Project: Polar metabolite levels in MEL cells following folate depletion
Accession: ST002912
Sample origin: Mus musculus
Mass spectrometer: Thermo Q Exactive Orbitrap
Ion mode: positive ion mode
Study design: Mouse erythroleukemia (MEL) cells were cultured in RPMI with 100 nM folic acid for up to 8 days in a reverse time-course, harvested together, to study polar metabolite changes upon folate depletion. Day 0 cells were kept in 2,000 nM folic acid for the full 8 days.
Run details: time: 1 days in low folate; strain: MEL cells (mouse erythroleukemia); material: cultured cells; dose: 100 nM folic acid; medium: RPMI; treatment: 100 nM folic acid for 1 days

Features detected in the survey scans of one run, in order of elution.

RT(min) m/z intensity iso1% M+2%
4.61 353.120 3.3e5 - -
4.61 114.066 1.1e5 - -
4.61 454.419 9.7e4 35 -
4.61 202.034 5.8e4 - -
4.64 265.175 1.2e5 - -
4.64 344.227 7.1e4 - -
4.64 250.050 6.6e4 - -
4.64 355.216 6.5e4 - -
4.64 365.207 6.3e4 - -
4.64 306.300 5.8e4 - -
4.66 118.082 3.3e5 - -
4.66 242.158 3.1e5 - -
4.66 139.067 2.9e5 - -
4.66 361.173 1.8e5 28 -
4.66 336.195 1.7e5 - -
4.66 216.142 1.6e5 - -
4.66 98.071 1.6e5 - -
4.66 116.079 1.4e5 - -
4.66 101.071 1.4e5 - -
4.66 648.461 1.1e5 - -
4.66 282.150 8.4e4 - -
4.66 298.346 7.1e4 - -
4.66 550.629 6.8e4 - -
4.66 131.118 6.7e4 - -
4.66 171.185 6.5e4 - -
4.66 324.130 5.8e4 - -
4.66 253.216 5.7e4 - -
4.69 234.982 1.7e5 - -
4.69 178.972 7.2e4 - -
4.69 305.171 6.5e4 - -
4.71 193.083 1.9e5 - -
4.71 409.183 1.6e5 - -
4.71 245.026 1.5e5 - -
4.71 335.116 1.4e5 - -
4.71 405.133 1.1e5 - -
4.71 770.603 7.7e4 - -
4.71 184.133 7.7e4 - -
4.71 200.128 7.4e4 - -
4.71 227.183 5.8e4 - -
4.74 267.008 3.3e5 - -
